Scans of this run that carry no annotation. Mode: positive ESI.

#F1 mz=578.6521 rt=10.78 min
113.139	27
216.230	36
267.269	101
268.296	66
270.314	76
282.309	37
284.335	32
285.337	31
295.302	90
296.330	125
300.326	141
301.332	42
324.361	76
325.372	29
326.377	55
338.378	34
352.399	36
560.615	26
562.628	39
576.400	25
576.639	150
578.654	999

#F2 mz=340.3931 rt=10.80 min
213.094	46
340.390	999

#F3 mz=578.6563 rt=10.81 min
137.136	28
239.236	29
256.313	29
267.265	54
268.306	55
270.318	33
271.319	27
282.309	40
284.329	43
295.297	41
296.328	77
300.328	150
301.330	34
323.323	32
324.360	83
326.376	51
338.380	48
340.396	28
352.385	29
576.564	26
576.646	166
578.656	999

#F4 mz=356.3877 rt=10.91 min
282.313	75
283.324	24
300.326	871
301.330	213
310.351	33
354.410	999

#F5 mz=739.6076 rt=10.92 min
127.153	20
132.106	18
133.098	22
146.001	17
164.013	40
184.073	25
184.170	17
241.070	41
311.311	18
312.299	34
433.243	16
457.360	16
475.379	29
500.391	21
577.522	51
578.527	34
697.436	17
697.471	23
737.495	44
737.580	26
737.629	16
739.607	999

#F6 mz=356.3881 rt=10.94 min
282.318	128
300.326	999
301.332	163
310.347	32
354.409	574

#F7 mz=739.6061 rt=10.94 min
95.095	35
97.108	57
104.111	79
115.969	31
120.968	73
164.012	99
184.073	34
221.049	49
236.147	31
239.059	31
247.097	35
257.072	32
434.245	37
452.352	35
494.451	32
577.521	46
597.521	40
599.516	90
603.503	31
680.502	32
697.449	44
739.609	999

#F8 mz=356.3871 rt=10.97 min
282.314	78
300.325	999
301.330	175
354.408	384

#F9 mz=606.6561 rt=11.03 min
114.064	13
267.271	51
268.276	12
284.327	30
285.339	17
296.335	69
297.335	36
300.328	16
323.336	48
324.346	13
328.362	14
340.397	43
341.394	18
352.392	94
353.393	12
354.370	28
356.390	13
590.612	14
590.658	24
591.655	22
604.655	48
606.656	999

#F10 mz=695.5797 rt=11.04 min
137.142	11
175.121	18
191.105	11
200.130	14
209.083	13
213.067	45
261.265	15
264.151	11
275.077	15
293.164	12
312.294	15
313.299	31
373.233	12
380.296	13
693.998	10
695.581	999

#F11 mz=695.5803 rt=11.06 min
148.099	30
175.112	35
189.095	21
200.122	20
213.070	106
218.124	48
219.148	27
231.138	19
241.056	56
269.162	19
312.291	23
352.365	23
355.136	23
478.241	20
626.977	24
635.716	22
691.772	22
692.490	20
693.471	42
693.704	25
695.579	999

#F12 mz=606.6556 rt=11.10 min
95.093	12
267.270	48
282.314	31
284.330	28
296.332	98
297.333	21
298.313	13
321.317	14
323.327	59
326.383	20
338.377	18
340.389	26
352.391	92
353.394	13
354.369	15
356.394	17
370.365	24
590.654	56
591.662	12
604.645	17
604.672	21
606.654	999

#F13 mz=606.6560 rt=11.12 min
267.266	75
268.267	16
270.319	20
282.315	39
284.294	14
284.330	42
296.328	128
300.330	17
310.356	15
323.329	82
326.377	24
340.391	15
352.394	102
353.390	42
355.247	17
370.361	15
588.634	14
590.665	44
591.659	24
604.607	15
604.660	21
606.655	999

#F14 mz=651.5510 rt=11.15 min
111.123	26
115.090	26
133.976	31
144.073	24
230.176	20
239.133	20
283.257	38
284.293	23
300.286	45
301.301	21
328.357	90
340.388	37
356.385	37
399.268	36
517.416	19
578.602	24
588.407	19
648.736	426
649.428	31
649.523	19
649.736	338
651.554	999

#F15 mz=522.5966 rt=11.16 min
97.107	11
239.243	13
267.271	23
268.300	77
270.317	38
272.293	16
281.301	14
282.317	18
284.333	16
296.325	80
297.332	23
298.348	11
300.324	12
323.327	51
328.355	27
352.352	23
356.395	12
506.575	17
507.562	12
520.521	14
520.585	68
522.595	999

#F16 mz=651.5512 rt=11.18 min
128.119	18
129.115	17
163.091	18
287.140	15
295.249	16
300.324	18
307.177	15
329.348	16
338.388	22
340.399	33
352.336	16
355.371	20
407.175	17
593.678	17
632.669	23
648.413	20
648.657	26
648.736	429
649.541	27
649.584	15
649.739	233
651.557	999

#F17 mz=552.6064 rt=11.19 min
267.267	153
268.297	34
272.291	42
282.312	34
283.321	31
284.325	89
296.329	596
297.330	136
299.351	28
300.328	77
338.382	43
339.376	25
341.388	37
352.386	35
356.388	265
357.389	40
534.598	38
535.616	35
550.477	44
550.518	54
550.626	999
552.605	713

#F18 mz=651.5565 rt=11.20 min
112.082	18
178.028	15
191.074	15
266.300	19
268.303	16
282.284	21
282.324	21
310.348	20
328.358	40
338.392	16
339.381	22
340.385	21
342.394	19
354.383	16
377.339	17
399.275	42
633.667	19
647.739	17
648.664	39
648.743	326
649.742	315
651.558	999

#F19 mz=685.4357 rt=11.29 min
118.089	50
135.085	62
195.092	57
273.255	71
300.066	68
353.170	46
417.176	53
571.556	47
617.496	56
685.438	999

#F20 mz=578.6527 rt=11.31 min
239.233	36
267.262	64
268.297	90
270.318	72
271.313	39
282.322	34
284.331	41
295.304	65
296.328	102
297.328	40
300.327	177
301.331	39
324.349	28
326.376	113
338.376	115
352.392	49
356.395	26
426.454	40
562.625	81
575.401	40
576.646	185
578.655	999

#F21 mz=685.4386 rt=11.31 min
180.074	49
241.214	60
282.261	49
284.279	49
685.436	999

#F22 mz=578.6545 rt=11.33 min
95.090	37
239.240	40
267.264	83
268.297	70
270.317	84
282.310	30
284.336	39
295.312	39
296.326	52
300.324	207
301.329	43
323.343	25
324.359	52
325.363	33
326.374	94
352.394	53
562.632	30
575.412	36
576.490	33
576.588	33
576.642	162
578.657	999

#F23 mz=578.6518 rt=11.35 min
125.143	29
239.239	47
267.269	34
268.298	34
270.320	61
271.319	55
282.313	36
284.328	27
296.329	67
300.326	143
323.327	69
324.365	29
326.375	78
338.380	62
352.393	27
356.390	42
426.466	32
560.612	33
562.631	29
576.503	41
576.646	113
578.651	999

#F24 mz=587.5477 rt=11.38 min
239.110	6
269.219	6
284.339	22
311.289	7
364.161	6
385.168	7
572.466	6
584.611	13
585.621	6
587.546	999

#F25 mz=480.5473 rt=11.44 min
118.127	30
121.105	39
149.033	24
156.173	29
228.231	48
239.237	26
256.265	45
257.265	30
264.924	25
284.332	26
300.332	44
310.354	57
338.379	49
341.392	25
342.362	34
352.373	32
352.399	34
354.369	26
356.385	125
357.397	60
370.372	26
480.546	999

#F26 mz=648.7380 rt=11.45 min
209.114	27
237.219	27
253.288	32
284.293	29
328.341	39
340.396	82
351.172	38
368.434	28
385.318	29
624.334	30
646.633	37
646.731	142
648.734	999

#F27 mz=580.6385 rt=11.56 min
141.136	26
191.152	27
196.158	27
267.265	44
268.301	41
270.314	33
282.315	65
284.300	27
284.334	36
296.328	143
300.327	253
301.329	32
312.327	29
323.331	41
324.354	77
326.381	27
338.374	33
352.392	65
577.643	51
578.562	33
578.654	999
580.635	523

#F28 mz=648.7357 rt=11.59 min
174.164	43
282.314	44
290.159	39
328.357	143
340.397	61
389.239	53
646.453	40
646.546	53
646.722	193
648.734	999

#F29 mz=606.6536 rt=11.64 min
125.141	13
253.254	15
267.266	37
282.311	28
284.340	17
285.300	13
295.301	14
296.328	109
298.308	17
300.326	22
312.367	29
323.329	84
326.389	14
328.357	18
340.397	39
352.394	70
353.400	28
356.378	22
590.664	49
591.666	22
604.662	42
606.655	999

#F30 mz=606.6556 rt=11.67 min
149.065	16
244.269	18
267.272	82
268.261	18
284.331	40
286.318	14
296.334	129
297.337	20
298.325	15
300.323	44
323.328	43
324.328	21
338.371	13
352.390	106
353.390	23
354.376	12
370.377	13
588.631	14
590.651	34
591.655	28
604.659	41
606.653	999

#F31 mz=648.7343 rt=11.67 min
193.083	46
217.123	49
262.238	42
282.289	42
284.300	42
295.320	49
301.139	49
328.350	60
340.274	42
340.393	85
356.359	41
363.229	41
513.069	46
645.604	53
646.695	195
648.732	999

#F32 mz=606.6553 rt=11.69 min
114.135	15
267.267	61
268.284	16
270.320	20
271.313	21
282.312	54
296.331	90
300.331	15
323.333	85
324.331	32
326.377	39
340.396	26
352.393	126
353.402	28
355.252	18
536.575	17
590.626	25
590.657	52
591.646	23
604.643	39
604.676	48
606.653	999

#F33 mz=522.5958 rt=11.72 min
155.105	11
209.083	11
226.225	9
239.238	25
240.242	10
256.302	16
268.302	58
270.312	17
271.315	10
272.305	12
282.320	14
296.327	59
298.346	18
310.346	13
338.373	9
347.215	12
397.144	11
402.289	11
475.220	9
506.564	15
520.577	31
522.594	999

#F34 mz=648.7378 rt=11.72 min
109.104	51
110.060	58
237.108	48
238.075	59
249.144	51
257.153	48
270.317	47
284.294	51
284.327	106
328.354	183
329.353	53
340.380	52
372.251	52
596.379	42
646.600	44
646.703	78
648.735	999

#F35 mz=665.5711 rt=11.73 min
157.119	50
191.062	47
284.332	49
298.260	56
298.311	58
299.079	45
300.324	160
301.320	59
340.401	49
352.391	117
357.348	48
372.377	53
399.266	188
439.191	56
494.422	56
495.266	64
661.726	46
662.719	517
663.447	97
663.655	55
663.738	279
665.568	999

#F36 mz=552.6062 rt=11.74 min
267.268	86
268.265	50
268.300	31
270.313	27
272.294	41
282.311	33
284.331	64
296.332	490
297.330	75
298.350	69
300.329	89
314.311	64
338.378	65
340.400	48
352.394	46
356.341	36
356.389	340
357.389	88
534.591	65
535.602	34
550.627	999
552.604	819

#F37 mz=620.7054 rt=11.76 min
123.123	14
227.991	13
269.937	14
300.323	32
307.936	13
340.393	37
353.947	16
355.245	20
393.985	13
413.972	25
415.972	43
455.983	39
456.987	15
475.998	23
477.987	47
478.987	18
540.004	118
558.026	24
604.623	24
618.624	17
618.695	39
620.706	999

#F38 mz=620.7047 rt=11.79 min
109.113	13
248.917	13
282.313	14
300.324	96
301.331	20
312.363	15
324.367	13
331.949	11
338.374	17
340.396	12
413.969	14
415.970	18
455.986	13
475.996	21
477.989	33
537.616	11
540.014	57
558.013	57
559.015	12
604.648	18
618.691	32
620.707	999

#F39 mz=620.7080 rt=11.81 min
123.020	15
282.316	23
284.335	17
300.326	71
301.327	15
312.366	24
313.363	15
331.958	19
340.382	24
349.965	15
413.972	21
455.991	20
457.985	18
475.995	23
477.984	30
540.005	107
541.012	16
558.026	43
604.624	31
618.647	22
618.692	27
620.709	999

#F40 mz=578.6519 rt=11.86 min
111.084	28
111.123	30
239.239	39
267.267	69
268.296	58
270.311	121
282.285	45
282.312	63
284.336	78
295.292	48
296.331	48
300.325	328
301.330	72
324.357	62
326.370	80
327.384	32
338.380	81
352.391	34
356.386	42
562.611	36
576.641	160
578.652	999

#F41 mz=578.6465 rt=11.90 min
111.110	75
115.968	161
239.242	164
267.267	76
268.293	73
269.308	104
270.319	150
271.313	78
282.315	162
284.331	171
295.307	130
296.336	176
298.320	87
300.329	999
312.357	87
324.344	158
326.370	157
338.372	232
352.390	109
536.569	85
562.640	107
576.646	410

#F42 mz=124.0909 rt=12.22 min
104.976	40
106.069	36
107.063	50
122.102	192
124.091	999

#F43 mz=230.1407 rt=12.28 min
107.066	178
108.062	29
109.086	18
119.081	15
121.078	24
124.092	423
125.093	14
132.073	22
132.965	15
148.091	413
149.086	226
150.089	40
156.073	17
170.077	19
172.088	81
187.104	15
189.116	241
190.112	50
212.239	14
213.117	14
227.145	14
230.141	999

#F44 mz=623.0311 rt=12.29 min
274.935	58
287.948	68
289.945	71
331.953	126
333.947	47
351.962	96
353.955	76
391.973	43
393.972	183
395.964	48
413.976	146
415.976	135
455.990	212
457.984	79
475.993	216
477.993	393
478.987	68
540.007	980
541.007	142
558.020	330
620.712	43
623.034	999

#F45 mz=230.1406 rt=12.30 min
104.054	14
107.066	172
108.050	14
108.070	37
118.971	23
124.091	442
125.096	42
131.068	17
147.096	15
148.089	285
149.085	156
150.085	42
162.098	16
170.060	12
172.089	73
173.086	32
188.121	19
189.114	167
190.114	27
213.114	20
228.135	14
230.141	999

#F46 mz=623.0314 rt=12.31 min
248.983	42
287.946	58
289.945	54
290.926	45
291.937	54
331.954	119
333.949	55
351.960	81
393.970	216
413.976	124
415.971	141
416.968	45
455.987	222
457.983	65
475.996	187
477.991	464
478.988	77
540.007	999
541.008	162
558.017	331
559.016	49
623.032	938

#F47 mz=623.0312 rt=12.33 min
287.947	43
289.943	49
292.929	37
331.954	105
333.949	38
349.965	43
351.958	91
373.964	45
393.969	205
395.962	51
413.976	116
415.970	120
455.984	229
457.982	62
475.991	234
477.987	359
478.983	42
540.005	999
541.009	120
558.015	394
559.017	38
623.032	954

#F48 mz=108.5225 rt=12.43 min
98.966	226
99.952	999
103.960	222

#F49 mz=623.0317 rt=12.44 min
269.935	38
289.944	53
291.939	41
331.954	127
333.952	42
351.959	95
353.954	46
373.964	39
393.970	204
395.964	45
413.976	140
415.973	152
455.986	188
457.984	52
475.993	232
477.989	384
478.986	46
540.006	999
541.009	111
558.017	307
559.023	45
623.032	966

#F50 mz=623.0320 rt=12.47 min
269.936	43
287.948	38
289.942	72
290.928	42
291.938	50
331.952	117
351.958	83
353.953	50
373.962	38
393.969	214
413.975	127
415.971	141
455.985	195
457.981	75
475.993	234
477.988	365
478.986	42
540.004	942
541.007	105
558.015	318
623.032	999

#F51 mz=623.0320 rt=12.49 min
125.995	38
287.947	41
289.942	62
290.926	38
331.953	106
351.959	97
353.954	51
373.965	40
393.970	193
411.980	36
413.976	136
415.972	133
455.986	180
457.982	57
475.992	200
477.988	406
478.988	45
540.005	999
541.006	103
558.017	369
623.032	974

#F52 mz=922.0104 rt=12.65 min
210.967	22
249.903	30
280.938	25
347.119	24
532.711	27
556.708	25
566.660	28
622.016	115
623.018	31
651.680	22
705.989	54
713.973	25
789.994	35
889.437	27
922.013	999

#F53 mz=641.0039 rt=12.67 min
120.976	53
214.916	60
222.939	67
309.964	81
336.788	70
389.100	65
393.962	76
425.149	70
437.345	73
462.972	65
472.799	54
477.714	63
510.786	66
518.015	84
534.706	77
539.992	227
582.011	230
585.685	74
602.020	999
603.021	146
622.030	183
640.999	110

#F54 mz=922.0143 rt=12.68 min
117.999	52
162.923	27
222.946	29
246.895	26
272.924	27
287.956	24
470.707	31
490.803	31
602.723	24
612.839	29
622.030	226
623.029	46
674.571	26
689.145	32
705.986	34
729.938	25
757.947	27
781.729	41
789.996	42
832.001	25
911.745	26
922.013	999

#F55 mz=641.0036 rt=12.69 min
233.161	47
250.936	63
290.017	46
327.950	36
328.012	40
348.880	48
351.000	37
388.716	38
452.892	38
489.170	40
518.021	76
540.016	48
542.811	42
582.003	52
582.029	48
602.020	999
603.055	60
604.028	46
616.857	38
622.023	51
623.034	56
641.001	111

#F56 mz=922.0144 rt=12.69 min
160.964	29
248.241	41
296.849	31
298.860	42
451.928	29
495.754	48
526.827	47
553.969	36
557.331	37
591.248	34
622.025	208
623.035	27
652.686	32
659.779	34
688.370	34
705.991	46
706.712	27
775.484	40
821.645	32
832.780	37
857.841	40
922.013	999

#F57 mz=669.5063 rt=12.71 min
149.042	39
191.962	33
310.992	32
312.364	40
369.014	43
458.245	38
476.837	39
525.220	32
540.002	137
548.775	39
558.067	37
575.751	37
581.997	43
594.892	36
602.025	329
622.026	999
623.036	205
640.998	61
641.503	49
648.907	45
648.990	63
651.032	37

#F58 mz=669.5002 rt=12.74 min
138.991	39
228.058	39
250.939	37
331.955	36
388.845	34
475.985	57
517.997	34
540.005	201
548.682	39
553.548	45
569.854	35
572.909	39
582.022	51
600.825	38
602.021	387
603.009	61
622.029	999
623.037	143
624.049	65
631.012	36
641.008	58
641.518	54

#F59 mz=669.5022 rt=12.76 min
149.982	37
250.938	45
252.938	39
266.923	40
334.948	39
476.003	44
477.973	65
488.719	39
510.859	37
537.981	43
540.006	49
581.250	40
582.017	69
602.021	382
603.020	104
622.030	999
622.972	50
623.041	136
624.025	55
642.008	59
648.988	110
666.991	42

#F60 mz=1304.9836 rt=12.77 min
285.913	45
622.040	342
623.021	71
651.620	49
683.932	70
683.979	72
685.965	69
701.883	68
701.965	999
702.964	75
703.954	197
704.947	58
705.966	46
706.012	49
711.948	115
793.756	49
822.299	50
851.890	67
860.633	55
1153.002	52
1209.585	55
1304.977	198

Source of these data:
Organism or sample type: Trachymyrmex septentrionalis
Instrument: impact
Preparation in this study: DCM:MeOH 2:1 extraction; UltiMate 3000 UPLC, Kinetex 1.7 um C18 column (50x2.1 mm), Maxis Q-TOF (Bruker) ESI positive MS/MS.
Sample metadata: treatment: control (PBS); extract: dichloromethane-methanol 2:1
Data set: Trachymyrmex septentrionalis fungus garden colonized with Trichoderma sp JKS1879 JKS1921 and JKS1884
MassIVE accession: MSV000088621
